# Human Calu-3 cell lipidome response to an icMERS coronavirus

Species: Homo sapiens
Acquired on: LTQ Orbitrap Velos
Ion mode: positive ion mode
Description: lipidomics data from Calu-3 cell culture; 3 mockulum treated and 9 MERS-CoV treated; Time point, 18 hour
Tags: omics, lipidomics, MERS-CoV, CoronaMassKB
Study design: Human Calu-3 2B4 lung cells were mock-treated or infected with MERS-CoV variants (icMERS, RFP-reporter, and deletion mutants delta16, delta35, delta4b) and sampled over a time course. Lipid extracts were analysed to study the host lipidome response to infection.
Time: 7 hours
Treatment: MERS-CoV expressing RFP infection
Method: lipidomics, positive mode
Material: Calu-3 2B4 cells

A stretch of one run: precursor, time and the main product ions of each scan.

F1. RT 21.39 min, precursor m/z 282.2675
[[166.100, 2] [185.121, 2] [222.193, 4] [246.201, 43] [247.176, 5] [263.252, 5] [264.215, 100] [265.168, 11]]

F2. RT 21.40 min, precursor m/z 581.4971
[[278.207, 5] [302.316, 14] [325.206, 6] [387.420, 5] [425.282, 4] [435.335, 4] [439.817, 4] [441.282, 35] [441.965, 23] [443.141, 5] [451.257, 5] [454.676, 5] [461.380, 7] [465.482, 4] [484.338, 11] [500.400, 5] [505.408, 5] [507.557, 4] [521.475, 13] [522.438, 11] [523.485, 5] [525.503, 10] [538.317, 4] [546.463, 9] [563.381, 51] [564.374, 40] [565.498, 10] [581.493, 100]]

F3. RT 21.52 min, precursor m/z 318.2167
[[149.059, 7] [208.100, 12] [220.099, 20] [222.117, 7] [238.110, 7] [243.979, 5] [291.009, 4] [300.232, 8] [314.177, 6] [316.193, 100]]

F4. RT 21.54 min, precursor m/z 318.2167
[[94.929, 5] [101.054, 5] [109.088, 5] [121.030, 5] [123.071, 6] [163.114, 8] [177.074, 5] [200.192, 7] [201.877, 7] [204.160, 9] [205.093, 9] [206.112, 12] [209.050, 9] [215.242, 7] [217.221, 9] [233.235, 5] [250.018, 8] [258.197, 6] [259.223, 6] [260.161, 6] [262.277, 15] [274.341, 8] [275.166, 7] [276.267, 11] [283.152, 11] [290.257, 13] [300.238, 100] [301.255, 80]]

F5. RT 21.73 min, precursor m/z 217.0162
[[85.096, 7] [105.011, 12] [117.074, 2] [118.982, 44] [131.008, 5] [133.052, 100] [145.105, 2] [147.067, 98] [155.015, 3] [157.049, 3] [161.088, 54] [173.105, 5] [175.103, 27] [189.124, 6] [199.159, 6]]

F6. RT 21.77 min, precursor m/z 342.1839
[[97.123, 5] [160.109, 6] [204.115, 6] [210.189, 5] [229.831, 5] [231.132, 7] [232.108, 8] [243.258, 6] [244.145, 9] [245.152, 7] [246.179, 36] [260.300, 9] [270.139, 5] [272.199, 9] [278.283, 31] [282.272, 11] [284.215, 16] [285.193, 19] [286.279, 7] [299.347, 16] [300.311, 16] [312.301, 7] [313.310, 10] [314.361, 7] [324.319, 100] [325.396, 10] [338.265, 8] [340.303, 13]]

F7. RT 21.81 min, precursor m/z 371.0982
[[116.968, 6] [149.044, 6] [195.036, 36] [266.998, 84] [268.950, 3] [268.977, 4] [281.051, 11] [285.009, 100] [299.060, 6] [339.037, 4] [355.069, 94]]

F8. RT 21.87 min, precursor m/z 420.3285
[[171.107, 60] [266.291, 38] [403.334, 100]]

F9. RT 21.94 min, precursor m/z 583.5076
[[219.157, 48] [304.260, 31] [341.245, 16] [381.190, 16] [421.352, 14] [426.438, 17] [435.166, 13] [453.471, 12] [460.475, 81] [465.958, 18] [482.285, 20] [483.313, 29] [497.681, 12] [498.316, 67] [502.399, 12] [509.354, 14] [521.938, 22] [523.246, 35] [524.438, 16] [525.272, 20] [526.318, 12] [540.289, 22] [541.292, 15] [547.220, 16] [553.432, 12] [565.345, 100] [566.275, 44] [575.041, 13]]

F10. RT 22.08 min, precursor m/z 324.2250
[[125.069, 11] [170.110, 16] [184.147, 21] [193.069, 6] [198.217, 7] [208.139, 11] [212.111, 9] [221.149, 7] [224.117, 6] [226.194, 19] [227.112, 7] [229.118, 6] [235.222, 9] [240.242, 29] [243.024, 5] [247.206, 5] [254.273, 23] [264.230, 29] [265.220, 15] [266.157, 14] [268.257, 29] [288.336, 18] [293.339, 6] [294.196, 6] [296.323, 5] [305.297, 22] [306.227, 100] [307.210, 62]]

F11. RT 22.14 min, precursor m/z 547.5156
[[245.188, 7] [263.216, 15] [268.229, 38] [280.245, 100] [529.552, 2] [530.497, 3]]

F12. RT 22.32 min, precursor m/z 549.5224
[[245.264, 3] [246.231, 7] [247.293, 4] [263.192, 9] [264.265, 14] [265.234, 8] [268.261, 24] [269.245, 40] [270.242, 16] [270.892, 2] [280.257, 62] [281.276, 100] [282.276, 65] [444.303, 3] [462.471, 4] [464.387, 3] [486.334, 3] [489.352, 5] [531.495, 17] [532.544, 4]]
